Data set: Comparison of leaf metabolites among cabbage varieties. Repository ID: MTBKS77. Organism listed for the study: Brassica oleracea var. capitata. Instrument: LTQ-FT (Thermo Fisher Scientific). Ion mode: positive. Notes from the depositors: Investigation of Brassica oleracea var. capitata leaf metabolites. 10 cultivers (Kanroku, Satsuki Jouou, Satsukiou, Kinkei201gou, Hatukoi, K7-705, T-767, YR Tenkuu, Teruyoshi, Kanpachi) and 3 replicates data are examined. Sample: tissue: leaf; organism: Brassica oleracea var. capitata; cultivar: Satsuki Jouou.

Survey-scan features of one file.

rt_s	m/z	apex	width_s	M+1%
2449	657.412	1.6e4	64	-
2449	810.955	1.1e4	64	-
2450	599.409	4.9e4	11	35
2450	812.419	1.1e4	13	-
2450	376.021	1.1e4	69	-
2450	223.618	8.3e3	11	-
2452	382.029	2.8e4	54	-
2452	338.334	1.5e4	127	-
2452	725.474	1.4e4	37	-
2452	493.117	1.2e4	13	-
2452	708.436	1.1e4	96	-
2452	811.878	8.6e3	77	-
2454	308.000	2.7e4	34	-
2454	726.346	1.3e4	13	-
2454	834.407	9.9e3	9	-
2456	724.457	1.0e4	13	-
2456	237.187	8.9e3	13	-
2458	469.353	4.7e4	11	-
2458	253.086	2.5e4	21	-
2458	540.956	7.7e3	13	-
2460	381.035	4.1e4	27	-
2460	480.157	1.3e4	50	-
2460	1146.753	1.3e4	17	-
2460	624.423	8.6e3	9	-
2460	469.339	7.5e3	17	-
2462	727.510	1.4e4	42	-
2464	253.086	2.4e4	31	-
2464	778.499	1.2e4	48	52
2464	198.185	1.1e4	48	-
2464	224.185	1.1e4	26	-
2464	669.449	9.3e3	9	-
2464	1139.572	8.1e3	106	-
2466	609.291	4.7e4	23	-
2466	1123.716	2.3e4	116	70
2466	540.604	1.2e4	27	-
2467	382.029	2.5e4	15	-
2467	249.206	1.7e4	25	-
2467	1120.655	7.0e3	13	-
2469	541.281	2.6e4	13	-
2469	515.321	1.4e4	8	-
2469	835.518	1.2e4	15	-
2469	684.469	1.1e4	21	-
2471	266.232	4.3e4	19	-
2471	339.345	3.2e4	25	-
2471	223.617	1.3e4	35	-
2471	612.207	1.2e4	27	-
2471	712.492	1.0e4	17	-
2471	1125.600	1.0e4	11	-
2471	339.337	7.9e3	37	-
2473	532.348	1.6e4	10	-
2473	811.904	1.0e4	27	-
2475	605.381	1.7e4	38	-
2475	338.345	1.0e4	100	-
2475	783.571	8.9e3	15	-
2477	223.621	1.5e4	52	-
2477	707.481	1.1e4	37	-
2477	769.503	8.1e3	13	-
2477	709.497	7.7e3	27	-
2479	454.287	2.4e4	12	-
2479	1218.776	8.0e3	12	-
2481	758.570	1.3e4	20	-
2481	727.329	6.4e3	31	-
2483	315.093	1.6e4	58	-
2483	836.537	1.5e4	91	-
2483	778.523	1.1e4	56	-
2485	327.271	1.6e4	35	-
2485	447.250	9.8e3	18	-
2487	541.281	3.5e4	17	-
2487	1140.579	8.0e3	10	-
2487	551.333	5.3e3	33	-
2489	835.534	3.1e4	345	-
2489	1146.754	1.1e4	20	-
2489	1102.628	1.1e4	52	-
2489	611.263	8.9e3	12	-
2491	308.000	2.2e4	27	-
2491	1124.722	1.6e4	29	-
2491	835.517	8.2e3	28	-
2493	728.366	1.2e4	65	-
2493	469.347	6.3e3	18	-
2495	266.232	3.7e4	37	-
2495	541.280	3.7e4	16	-
2495	224.185	1.4e4	33	-
2497	779.542	3.1e4	105	-
2497	726.390	8.6e3	56	-
2497	724.458	7.3e3	29	-
2499	609.291	4.4e4	26	-
2499	249.206	2.0e4	37	-
2499	324.207	6.9e3	26	-
2501	358.368	3.1e4	10	-
2501	339.345	2.4e4	45	-
2501	309.997	2.2e4	97	-
2501	612.207	1.3e4	118	-
2501	376.287	9.8e3	23	-
2501	391.284	9.2e3	37	-
2501	381.026	6.9e3	31	-
2502	1119.766	9.1e3	14	-
2504	470.357	2.4e4	29	-
2504	727.511	1.4e4	14	-
2504	223.622	1.0e4	18	-
2504	1101.768	9.7e3	52	-
